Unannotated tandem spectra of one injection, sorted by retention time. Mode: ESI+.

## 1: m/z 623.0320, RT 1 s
393.969,24 / 413.977,12 / 415.972,15 / 455.987,21 / 475.990,19 / 477.989,40 / 540.006,100 / 541.009,15 / 558.015,35 / 623.031,86

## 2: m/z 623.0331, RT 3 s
393.970,25 / 413.977,13 / 415.972,14 / 455.986,20 / 475.994,21 / 477.989,44 / 540.005,94 / 541.010,13 / 558.020,35 / 623.031,100

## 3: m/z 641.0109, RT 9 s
416.036,25 / 582.010,46 / 602.024,100 / 630.960,25 / 641.010,52

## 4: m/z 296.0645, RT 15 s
104.105,100 / 105.107,4 / 168.963,10 / 228.036,3 / 236.993,39 / 237.993,3 / 238.997,4 / 296.065,16

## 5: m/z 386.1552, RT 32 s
104.106,19 / 111.041,6 / 125.000,12 / 153.072,5 / 173.064,7 / 184.074,100 / 185.077,7 / 196.093,5 / 203.093,6 / 255.161,5

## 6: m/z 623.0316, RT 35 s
393.971,27 / 413.977,17 / 415.972,16 / 455.985,23 / 475.993,27 / 477.989,45 / 540.005,100 / 541.007,14 / 558.017,36 / 623.032,96

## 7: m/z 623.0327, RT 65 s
331.953,12 / 393.969,25 / 413.977,16 / 415.976,16 / 455.988,24 / 475.994,26 / 477.990,42 / 540.006,100 / 558.017,37 / 623.032,94

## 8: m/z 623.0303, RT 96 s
331.953,16 / 393.970,24 / 413.975,17 / 415.971,18 / 455.984,20 / 475.995,25 / 477.989,38 / 540.006,100 / 558.014,33 / 623.033,94

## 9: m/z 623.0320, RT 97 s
393.970,25 / 413.974,14 / 415.970,12 / 455.989,22 / 475.994,22 / 477.989,39 / 540.006,100 / 541.006,12 / 558.017,30 / 623.031,94

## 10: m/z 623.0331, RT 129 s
393.967,23 / 413.977,12 / 415.971,13 / 455.987,21 / 475.995,26 / 477.989,34 / 540.008,99 / 541.005,14 / 558.020,36 / 623.032,100

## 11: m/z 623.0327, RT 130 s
331.953,13 / 393.970,20 / 413.977,16 / 415.970,11 / 455.987,22 / 475.993,24 / 477.987,41 / 540.007,100 / 558.014,28 / 623.033,82

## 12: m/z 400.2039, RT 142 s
104.103,11 / 125.000,7 / 133.972,7 / 140.056,7 / 184.073,100 / 192.147,7 / 204.092,7 / 217.142,8 / 266.089,11 / 308.978,8

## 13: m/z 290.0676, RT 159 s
104.103,6 / 109.063,13 / 126.022,21 / 137.059,100 / 138.054,7 / 164.994,8 / 165.009,8 / 165.052,40 / 184.074,11 / 288.184,5

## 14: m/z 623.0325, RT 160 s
331.954,17 / 393.971,29 / 413.978,18 / 415.973,16 / 455.988,22 / 475.993,23 / 477.989,40 / 540.005,100 / 558.016,31 / 623.033,90

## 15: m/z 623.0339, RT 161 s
351.960,11 / 393.970,26 / 413.979,16 / 415.973,15 / 455.987,24 / 475.994,23 / 477.988,42 / 540.006,100 / 558.017,32 / 623.033,91

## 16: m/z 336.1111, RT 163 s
126.022,30 / 128.021,7 / 137.059,100 / 138.061,8 / 139.063,7 / 165.055,66 / 166.060,5 / 184.077,8 / 274.081,7 / 334.120,7

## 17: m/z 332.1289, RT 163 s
139.068,6 / 165.056,8 / 184.071,9 / 222.140,6 / 234.126,11 / 236.143,64 / 237.136,6 / 250.160,100 / 251.160,23 / 332.132,87

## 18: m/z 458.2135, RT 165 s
104.106,20 / 124.072,3 / 131.095,3 / 184.072,100 / 185.071,7 / 216.099,3 / 225.127,3 / 229.119,3 / 301.068,3 / 458.211,10

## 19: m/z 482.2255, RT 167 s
104.105,13 / 125.001,5 / 126.132,4 / 184.074,100 / 185.075,12 / 197.126,3 / 225.131,5 / 239.125,4 / 243.134,3 / 271.126,3

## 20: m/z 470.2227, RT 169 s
104.104,20 / 124.995,5 / 184.071,100 / 185.072,6 / 239.109,4 / 239.131,5 / 410.201,5 / 427.216,5 / 435.178,6 / 453.195,13

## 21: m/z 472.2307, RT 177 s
104.108,20 / 177.084,8 / 180.118,14 / 184.075,100 / 185.073,8 / 252.115,7 / 254.108,7 / 277.157,7 / 333.131,7 / 438.081,7

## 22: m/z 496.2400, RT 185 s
104.106,14 / 124.999,8 / 164.085,5 / 184.073,100 / 185.081,4 / 258.101,5 / 300.194,13 / 301.199,8 / 318.206,7 / 476.227,5

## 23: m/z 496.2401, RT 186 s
104.108,14 / 110.068,7 / 129.054,7 / 184.072,100 / 300.199,44 / 301.195,10 / 318.199,12 / 476.231,10 / 477.140,6 / 494.201,11

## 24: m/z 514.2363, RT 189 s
104.106,23 / 137.065,4 / 184.074,100 / 185.070,9 / 237.155,7 / 296.115,4 / 358.117,5 / 451.261,6 / 494.257,13 / 495.265,8

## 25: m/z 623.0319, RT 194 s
331.953,14 / 393.971,21 / 413.977,18 / 415.973,13 / 455.988,22 / 475.992,27 / 477.988,47 / 540.006,100 / 558.016,33 / 623.031,99

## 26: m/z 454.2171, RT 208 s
104.104,17 / 114.047,9 / 124.998,6 / 184.072,100 / 185.075,6 / 197.093,6 / 210.067,6 / 269.123,7 / 410.223,6 / 426.227,9

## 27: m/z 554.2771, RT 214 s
148.002,100 / 184.074,58 / 411.255,18 / 427.251,11 / 429.264,33 / 430.253,13 / 482.241,12 / 500.250,11 / 518.225,15 / 518.251,16

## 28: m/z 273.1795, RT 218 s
122.057,10 / 123.067,11 / 124.999,39 / 136.075,20 / 168.141,27 / 179.128,21 / 184.073,100 / 185.080,11 / 237.157,11 / 262.215,17

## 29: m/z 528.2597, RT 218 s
126.021,83 / 163.109,46 / 184.074,85 / 208.065,72 / 288.124,88 / 315.203,45 / 333.221,100 / 349.210,45 / 351.233,92 / 476.246,49

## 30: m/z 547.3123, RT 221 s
104.104,15 / 126.020,10 / 184.073,100 / 290.208,15 / 291.214,7 / 308.220,15 / 333.218,9 / 364.246,31 / 488.237,44 / 489.243,20

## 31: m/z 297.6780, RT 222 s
104.108,18 / 124.995,5 / 140.144,8 / 184.072,100 / 236.139,6 / 236.176,17 / 237.138,5 / 258.107,7 / 276.232,16 / 294.247,7

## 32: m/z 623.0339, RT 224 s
393.970,27 / 413.977,14 / 415.974,16 / 455.988,18 / 475.994,21 / 477.990,37 / 540.006,100 / 541.007,13 / 558.019,34 / 623.034,97

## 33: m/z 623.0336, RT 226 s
184.074,15 / 393.970,21 / 413.975,16 / 415.973,16 / 455.983,19 / 475.994,21 / 477.988,44 / 540.007,98 / 558.017,34 / 623.031,100

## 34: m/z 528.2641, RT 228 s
126.021,52 / 184.073,63 / 208.062,36 / 227.145,33 / 241.159,26 / 317.231,30 / 333.218,31 / 335.236,100 / 353.246,30 / 460.246,49

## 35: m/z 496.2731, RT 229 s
104.111,7 / 126.021,15 / 157.098,6 / 184.074,100 / 199.142,8 / 208.065,10 / 225.165,8 / 227.142,12 / 317.220,6 / 335.226,9

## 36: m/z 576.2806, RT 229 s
148.005,30 / 184.073,100 / 185.076,18 / 186.082,25 / 319.201,38 / 335.241,22 / 337.208,26 / 347.202,20 / 365.215,23 / 444.213,23

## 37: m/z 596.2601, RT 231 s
126.022,29 / 184.073,100 / 199.152,26 / 208.062,29 / 209.133,27 / 227.140,47 / 319.241,41 / 337.246,72 / 462.273,93 / 463.267,33

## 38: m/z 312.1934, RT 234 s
104.106,32 / 125.000,15 / 139.111,10 / 184.020,7 / 184.074,100 / 198.092,9 / 250.150,6 / 258.111,8 / 264.168,7 / 310.161,6

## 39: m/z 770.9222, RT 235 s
335.236,19 / 460.252,29 / 461.253,9 / 478.262,55 / 479.263,16 / 496.272,100 / 497.275,28 / 498.273,9 / 514.281,46 / 515.286,16

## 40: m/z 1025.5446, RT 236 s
335.236,12 / 460.252,21 / 461.254,6 / 478.262,47 / 479.265,13 / 496.272,100 / 497.275,27 / 498.275,6 / 514.283,61 / 515.285,16

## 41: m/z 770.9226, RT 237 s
335.236,18 / 353.246,13 / 460.249,25 / 478.262,57 / 479.263,17 / 496.271,100 / 497.276,32 / 498.277,9 / 514.281,57 / 515.284,14

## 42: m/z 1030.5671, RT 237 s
335.237,10 / 353.246,9 / 460.250,15 / 478.261,49 / 479.263,16 / 496.271,100 / 497.275,33 / 498.274,11 / 514.281,76 / 515.285,25

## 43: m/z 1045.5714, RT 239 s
460.251,68 / 461.256,21 / 462.260,20 / 478.259,80 / 479.266,31 / 496.273,100 / 497.279,32 / 514.284,71 / 532.291,48 / 536.271,19

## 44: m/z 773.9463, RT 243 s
337.251,15 / 338.256,4 / 462.265,100 / 463.269,30 / 464.267,9 / 480.276,44 / 481.279,13 / 498.287,29 / 499.290,9 / 516.297,11

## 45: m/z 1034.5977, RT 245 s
337.251,13 / 462.266,100 / 463.270,32 / 464.267,10 / 480.276,50 / 481.280,17 / 498.287,34 / 499.290,11 / 516.297,12 / 1031.593,8

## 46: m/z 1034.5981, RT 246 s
337.251,12 / 462.266,100 / 463.269,32 / 464.267,10 / 480.277,52 / 481.280,16 / 498.287,34 / 499.290,11 / 516.297,13 / 1031.593,8

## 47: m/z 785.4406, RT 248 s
337.255,16 / 413.263,10 / 462.266,100 / 463.273,34 / 480.277,38 / 481.278,13 / 498.285,18 / 520.267,25 / 538.280,99 / 539.285,28

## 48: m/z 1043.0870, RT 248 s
462.265,71 / 463.268,25 / 480.277,75 / 498.288,77 / 499.296,23 / 516.299,47 / 538.280,100 / 539.285,32 / 1031.591,41 / 1032.600,23

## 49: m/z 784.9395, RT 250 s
337.254,17 / 462.266,100 / 463.270,29 / 480.275,42 / 481.284,13 / 498.287,24 / 502.260,11 / 520.268,23 / 538.280,96 / 539.288,36

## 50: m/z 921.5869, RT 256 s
337.251,20 / 388.284,7 / 406.295,16 / 462.267,100 / 463.268,27 / 464.266,8 / 480.277,40 / 481.279,13 / 498.287,17 / 516.295,7

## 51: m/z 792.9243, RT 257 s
275.155,17 / 337.250,17 / 462.269,100 / 463.269,35 / 464.267,11 / 480.277,32 / 481.281,15 / 498.280,16 / 500.215,13 / 538.273,27

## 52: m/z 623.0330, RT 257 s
331.954,16 / 393.971,25 / 413.977,17 / 415.973,13 / 455.990,23 / 475.995,27 / 477.989,41 / 540.006,99 / 558.017,38 / 623.031,100

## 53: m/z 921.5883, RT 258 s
337.253,26 / 353.251,10 / 406.292,40 / 407.302,10 / 462.268,100 / 463.271,41 / 464.262,8 / 480.273,41 / 481.280,19 / 498.289,15

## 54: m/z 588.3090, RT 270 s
126.022,17 / 184.073,100 / 208.060,19 / 209.132,18 / 227.140,30 / 319.240,21 / 337.253,52 / 338.256,18 / 462.266,76 / 463.271,27

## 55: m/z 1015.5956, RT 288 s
184.074,12 / 462.265,66 / 463.265,24 / 464.280,100 / 465.285,29 / 466.286,10 / 480.276,19 / 482.291,27 / 498.288,18 / 500.297,12

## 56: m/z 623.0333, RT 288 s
184.073,14 / 393.969,22 / 413.978,15 / 415.972,16 / 455.985,25 / 475.990,25 / 477.988,41 / 540.005,100 / 558.017,33 / 623.032,91

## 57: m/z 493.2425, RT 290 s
163.112,6 / 184.074,7 / 215.142,9 / 243.211,6 / 253.193,10 / 271.207,20 / 272.209,7 / 317.209,100 / 318.215,20 / 381.316,6

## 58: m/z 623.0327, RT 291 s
184.071,15 / 393.971,21 / 413.981,14 / 455.987,23 / 475.994,21 / 477.987,41 / 540.006,100 / 541.009,13 / 558.014,30 / 623.033,99

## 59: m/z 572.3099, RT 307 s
104.107,16 / 125.000,6 / 184.073,100 / 185.076,12 / 186.073,2 / 258.112,2 / 569.349,2 / 569.372,2 / 570.361,4 / 572.313,3

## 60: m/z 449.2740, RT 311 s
145.100,8 / 153.041,100 / 154.024,7 / 159.114,9 / 184.076,6 / 213.161,12 / 241.193,6 / 255.207,6 / 413.304,39 / 414.306,12

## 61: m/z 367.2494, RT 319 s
99.042,12 / 107.084,12 / 123.080,11 / 184.074,20 / 225.160,14 / 235.143,13 / 253.145,10 / 335.234,14 / 365.230,84 / 367.247,100

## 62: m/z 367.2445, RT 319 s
111.047,15 / 119.087,14 / 133.102,11 / 143.081,11 / 171.116,11 / 183.117,12 / 184.064,18 / 187.152,10 / 365.225,69 / 367.243,100

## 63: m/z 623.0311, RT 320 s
184.073,24 / 393.972,19 / 413.979,17 / 455.988,17 / 475.992,23 / 477.989,45 / 540.005,100 / 541.009,13 / 558.018,29 / 623.032,88

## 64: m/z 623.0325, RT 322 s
184.071,22 / 331.954,16 / 393.970,21 / 413.973,14 / 455.986,19 / 475.993,26 / 477.988,43 / 540.003,100 / 558.014,33 / 623.031,88

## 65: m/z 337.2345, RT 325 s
95.084,8 / 117.064,8 / 123.075,8 / 184.072,13 / 188.113,9 / 218.163,18 / 278.185,100 / 279.186,18 / 335.222,14 / 337.235,13

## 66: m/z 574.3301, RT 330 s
104.105,22 / 105.111,3 / 146.981,12 / 184.073,100 / 185.078,4 / 258.110,4 / 389.270,8 / 513.260,31 / 514.261,8 / 574.333,6

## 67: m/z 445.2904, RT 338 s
136.053,3 / 137.018,2 / 137.046,17 / 161.122,2 / 184.071,15 / 199.147,2 / 213.154,2 / 427.312,3 / 443.273,19 / 445.291,100

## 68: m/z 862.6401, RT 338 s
184.074,31 / 369.276,95 / 370.281,31 / 385.270,16 / 387.286,100 / 388.293,27 / 405.296,13 / 440.333,14 / 443.275,49 / 445.288,30

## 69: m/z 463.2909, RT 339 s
136.013,3 / 137.096,2 / 153.041,100 / 153.128,3 / 154.020,12 / 154.036,9 / 184.071,14 / 279.235,2 / 427.333,2 / 431.263,2

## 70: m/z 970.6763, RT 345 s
104.107,16 / 184.072,47 / 502.331,5 / 503.334,2 / 518.327,3 / 520.197,3 / 520.337,100 / 521.340,24 / 522.349,6 / 542.326,3

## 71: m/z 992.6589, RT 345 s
104.108,17 / 184.074,38 / 459.224,3 / 483.243,38 / 484.250,11 / 542.192,3 / 542.320,100 / 543.323,34 / 544.334,20 / 545.338,7

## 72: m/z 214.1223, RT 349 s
143.072,8 / 156.082,12 / 158.097,30 / 167.074,28 / 180.080,100 / 181.086,47 / 194.097,16 / 196.113,46 / 197.112,14 / 214.120,67

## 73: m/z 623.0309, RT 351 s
184.073,40 / 393.970,28 / 413.974,21 / 415.972,24 / 455.985,20 / 475.998,22 / 477.990,40 / 540.005,100 / 558.016,39 / 623.031,100

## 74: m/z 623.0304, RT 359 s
184.071,32 / 331.954,16 / 393.967,28 / 413.971,17 / 455.987,22 / 475.993,21 / 477.987,31 / 540.007,100 / 558.014,32 / 623.032,85

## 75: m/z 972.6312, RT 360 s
104.106,19 / 184.073,5 / 485.263,46 / 486.267,10 / 487.269,3 / 522.354,4 / 544.337,100 / 545.338,29 / 546.339,6

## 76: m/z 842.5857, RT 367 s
104.106,34 / 146.979,4 / 184.071,14 / 339.286,3 / 485.262,90 / 486.266,22 / 487.272,5 / 544.335,100 / 545.338,28 / 546.344,6

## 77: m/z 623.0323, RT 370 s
184.074,92 / 331.953,14 / 393.974,24 / 413.970,12 / 455.991,22 / 475.996,23 / 477.989,47 / 540.005,100 / 558.015,33 / 623.032,91

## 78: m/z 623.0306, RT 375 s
184.073,100 / 321.239,39 / 322.245,18 / 393.971,13 / 475.991,12 / 477.989,23 / 540.005,50 / 541.006,9 / 558.019,20 / 623.030,54

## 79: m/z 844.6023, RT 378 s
146.982,36 / 184.073,32 / 341.303,20 / 487.279,74 / 488.282,17 / 518.325,5 / 546.242,5 / 546.351,100 / 547.355,30 / 548.357,6

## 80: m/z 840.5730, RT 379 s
104.108,9 / 146.979,31 / 184.072,63 / 341.305,28 / 485.257,7 / 487.275,88 / 488.284,16 / 544.341,7 / 546.351,100 / 547.358,18

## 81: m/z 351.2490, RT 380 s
149.129,5 / 154.121,6 / 184.080,4 / 222.136,5 / 240.267,8 / 288.206,6 / 322.325,8 / 331.214,5 / 349.232,11 / 351.248,100

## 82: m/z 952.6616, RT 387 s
104.105,25 / 184.073,20 / 487.278,40 / 487.341,5 / 488.285,11 / 524.364,4 / 544.332,4 / 546.352,100 / 547.357,29 / 548.363,5

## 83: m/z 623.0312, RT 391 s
184.073,100 / 393.972,26 / 413.974,14 / 415.971,13 / 455.986,15 / 475.994,22 / 477.988,31 / 540.005,75 / 558.018,27 / 623.032,92

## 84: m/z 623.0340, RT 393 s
184.074,88 / 393.972,19 / 413.973,15 / 415.966,14 / 455.987,19 / 475.991,21 / 477.992,33 / 540.005,99 / 558.013,30 / 623.033,100

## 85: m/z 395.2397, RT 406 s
107.085,8 / 139.111,8 / 184.045,7 / 184.072,56 / 185.074,7 / 225.108,37 / 264.260,8 / 265.142,11 / 279.152,19 / 395.240,100

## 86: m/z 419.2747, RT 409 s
139.036,100 / 140.039,13 / 152.072,16 / 184.075,69 / 277.160,11 / 303.231,9 / 362.281,18 / 376.294,12 / 402.307,9 / 417.206,9

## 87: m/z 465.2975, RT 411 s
100.113,7 / 184.074,100 / 185.075,14 / 209.117,8 / 239.174,7 / 322.254,6 / 349.222,7 / 374.311,6 / 379.248,7 / 463.284,14

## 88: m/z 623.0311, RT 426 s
184.072,34 / 393.970,25 / 413.980,21 / 415.972,20 / 475.993,22 / 477.989,45 / 540.005,100 / 541.011,17 / 558.017,29 / 623.031,96

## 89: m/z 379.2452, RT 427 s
206.163,15 / 262.201,10 / 300.243,19 / 302.268,11 / 318.252,36 / 328.235,40 / 346.248,100 / 347.257,16 / 348.261,10 / 379.242,53

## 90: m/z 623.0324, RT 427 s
184.073,47 / 393.971,21 / 413.971,18 / 415.974,21 / 455.982,18 / 475.992,24 / 477.987,51 / 540.009,100 / 558.018,26 / 623.029,99

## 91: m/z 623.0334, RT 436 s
184.072,36 / 393.970,25 / 413.975,20 / 415.976,19 / 455.986,24 / 475.996,31 / 477.991,39 / 540.008,90 / 558.016,30 / 623.032,100

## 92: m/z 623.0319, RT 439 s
184.074,30 / 331.956,20 / 393.972,20 / 415.967,14 / 455.991,26 / 475.990,26 / 477.989,35 / 540.009,86 / 558.017,31 / 623.033,100

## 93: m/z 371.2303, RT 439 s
95.075,6 / 151.149,6 / 184.073,12 / 247.206,6 / 311.295,8 / 318.295,9 / 335.255,100 / 336.242,16 / 341.118,7 / 368.439,6

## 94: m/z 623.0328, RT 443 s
184.072,26 / 393.971,28 / 413.973,18 / 415.975,22 / 455.988,28 / 475.993,32 / 477.989,45 / 540.004,100 / 558.019,44 / 623.035,95

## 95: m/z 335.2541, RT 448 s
143.077,5 / 160.078,4 / 175.047,4 / 182.157,5 / 184.068,4 / 296.197,5 / 331.224,10 / 333.237,8 / 335.252,100

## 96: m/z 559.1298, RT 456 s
184.071,10 / 225.059,5 / 267.120,23 / 281.088,3 / 281.137,32 / 301.056,5 / 301.199,3 / 358.065,3 / 557.374,4 / 559.127,100

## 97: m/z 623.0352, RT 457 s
184.073,64 / 393.967,20 / 413.976,18 / 415.967,20 / 455.983,20 / 475.996,23 / 477.992,41 / 540.007,100 / 558.014,36 / 623.031,77

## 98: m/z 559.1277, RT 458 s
184.076,44 / 265.116,6 / 267.075,12 / 267.119,100 / 268.118,8 / 281.136,22 / 285.016,6 / 301.205,7 / 357.060,7 / 559.132,67

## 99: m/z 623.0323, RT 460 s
184.072,49 / 331.955,17 / 393.976,22 / 415.972,20 / 455.987,25 / 475.993,21 / 477.988,37 / 540.007,100 / 558.015,37 / 623.032,99

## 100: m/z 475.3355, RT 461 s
153.037,8 / 173.136,9 / 184.071,28 / 185.083,9 / 195.097,100 / 196.079,8 / 196.102,16 / 228.093,8 / 473.322,8 / 475.338,8

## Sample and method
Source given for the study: animalia
MS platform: maXis
Preparation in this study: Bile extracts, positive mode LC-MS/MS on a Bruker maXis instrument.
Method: positive mode LC-MS/MS, maXis
Material: bile
Title: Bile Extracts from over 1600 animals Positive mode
